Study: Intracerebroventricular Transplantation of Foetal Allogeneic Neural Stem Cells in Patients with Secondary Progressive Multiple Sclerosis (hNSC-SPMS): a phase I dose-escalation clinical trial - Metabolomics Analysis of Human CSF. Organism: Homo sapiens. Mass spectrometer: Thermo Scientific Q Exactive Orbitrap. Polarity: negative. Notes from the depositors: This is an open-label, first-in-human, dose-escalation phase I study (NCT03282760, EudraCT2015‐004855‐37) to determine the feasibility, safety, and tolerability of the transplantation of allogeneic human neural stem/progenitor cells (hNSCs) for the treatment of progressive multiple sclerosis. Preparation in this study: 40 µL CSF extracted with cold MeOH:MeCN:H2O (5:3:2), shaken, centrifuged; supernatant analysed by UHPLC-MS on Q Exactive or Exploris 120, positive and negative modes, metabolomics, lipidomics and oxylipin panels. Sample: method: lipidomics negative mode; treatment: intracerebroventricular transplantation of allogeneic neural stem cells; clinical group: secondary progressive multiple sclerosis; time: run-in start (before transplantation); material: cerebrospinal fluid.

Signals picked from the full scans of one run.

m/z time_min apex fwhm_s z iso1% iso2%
316.0575 1.07 1.1e4 2 - - -
230.1300 1.07 8.7e3 8 - - -
301.1442 1.07 8.0e3 11 - - -
210.1325 1.07 7.3e3 4 - - -
214.1890 1.08 8.3e3 3 - - -
281.1509 1.09 1.4e4 34 - - -
329.0217 1.09 9.2e3 9 - - -
341.2083 1.09 8.3e3 7 - - -
256.8658 1.10 2.0e4 4 - - -
203.9042 1.10 1.5e4 35 - - -
310.1775 1.10 1.5e4 17 - - -
143.0815 1.10 1.2e4 37 - - -
671.0998 1.10 1.0e4 5 - - -
154.0864 1.10 6.0e4 45 - - -
157.0973 1.10 4.6e4 53 - - -
253.2171 1.10 2.9e4 60 - - -
238.1557 1.10 2.4e4 40 - - -
249.1245 1.10 1.4e4 36 - - -
192.1022 1.10 1.3e4 43 - - -
187.1080 1.10 1.2e4 5 - - -
140.0706 1.11 8.0e4 48 - - -
211.1084 1.11 6.2e4 114 - - -
169.0974 1.11 6.0e4 134 - - -
177.1025 1.11 4.2e4 48 - - -
225.1603 1.11 1.9e4 55 - - -
397.9448 1.11 1.8e4 7 - - -
139.0502 1.11 1.7e4 43 - - -
223.7251 1.11 1.6e4 3 - - -
315.1918 1.11 1.5e4 7 - - -
142.0498 1.11 1.5e4 32 - - -
222.3335 1.11 1.4e4 3 - - -
236.9769 1.11 1.4e4 5 - - -
381.9502 1.11 1.4e4 3 - - -
146.0812 1.11 1.3e4 39 - - -
235.9790 1.11 1.2e4 7 - - -
327.1928 1.11 1.1e4 14 - - -
143.0452 1.12 7.1e4 39 - - -
222.9362 1.12 5.3e4 6 - - -
223.1217 1.12 5.2e4 4 - - -
400.9448 1.12 2.4e4 6 - - -
196.0972 1.12 2.0e4 7 - - -
398.9440 1.12 2.0e4 6 - - -
173.1175 1.12 1.7e4 7 - - -
267.1355 1.12 1.6e4 23 - - -
231.1344 1.12 1.6e4 42 - - -
201.3224 1.12 1.5e4 7 - - -
298.1770 1.12 1.5e4 5 - - -
134.0712 1.12 1.3e4 40 - - -
200.7258 1.12 1.3e4 2 - - -
185.1288 1.12 1.1e4 32 - - -
155.0703 1.12 1.1e4 4 - - -
149.0598 1.12 1.0e4 3 - - -
194.0816 1.12 1.0e4 16 - - -
238.6712 1.12 9.4e4 4 - - -
181.0975 1.12 8.4e4 112 - - -
193.0977 1.12 5.1e4 91 - - -
223.6762 1.12 4.9e4 3 - - -
194.9051 1.12 3.6e4 47 - - -
130.0399 1.12 3.4e4 67 - - -
224.6704 1.12 3.2e4 4 - - -
174.1127 1.12 2.3e4 42 - - -
308.1618 1.12 2.2e4 11 - - -
255.1717 1.12 2.1e4 13 - - -
214.1444 1.12 2.0e4 10 - - -
150.9876 1.12 2.0e4 3 - - -
322.1773 1.12 1.9e4 10 - - -
199.1083 1.12 1.9e4 60 - - -
384.9499 1.12 1.9e4 7 - - -
271.2282 1.12 1.8e4 13 - - -
200.9031 1.12 1.7e4 10 - - -
156.0558 1.12 1.7e4 42 - - -
126.0548 1.12 1.7e4 58 - - -
211.1333 1.12 1.7e4 4 - - -
202.1079 1.12 1.7e4 54 - - -
208.0968 1.12 1.6e4 4 - - -
166.0613 1.12 1.6e4 45 - - -
238.9575 1.12 1.6e4 7 - - -
508.1217 1.12 1.5e4 50 - - -
447.0817 1.12 1.4e4 14 - - -
239.6685 1.12 1.3e4 2 - - -
165.0771 1.12 1.2e4 8 - - -
466.1117 1.12 1.2e4 15 - - -
169.0861 1.12 1.2e4 37 - - -
175.1333 1.12 9.4e3 3 - - -
194.9814 1.12 9.2e3 2 - - -
238.6770 1.13 5.1e4 5 - - -
159.0139 1.13 3.7e4 75 - - -
227.1398 1.13 2.3e4 54 - - -
263.1400 1.13 1.7e4 7 - - -
178.0867 1.13 1.4e4 5 - - -
189.1239 1.13 1.2e4 12 - - -
509.1176 1.14 1.7e4 3 - - -
257.2396 1.14 1.7e4 36 - - -
165.0853 1.14 1.3e4 3 - - -
198.9410 1.14 1.3e4 14 - - -
205.1167 1.14 9.9e3 4 - - -
157.1224 1.14 8.2e4 57 - - -
223.1180 1.14 3.1e4 4 - - -
144.0655 1.14 1.8e4 56 - - -
157.0609 1.14 1.4e4 56 - - -
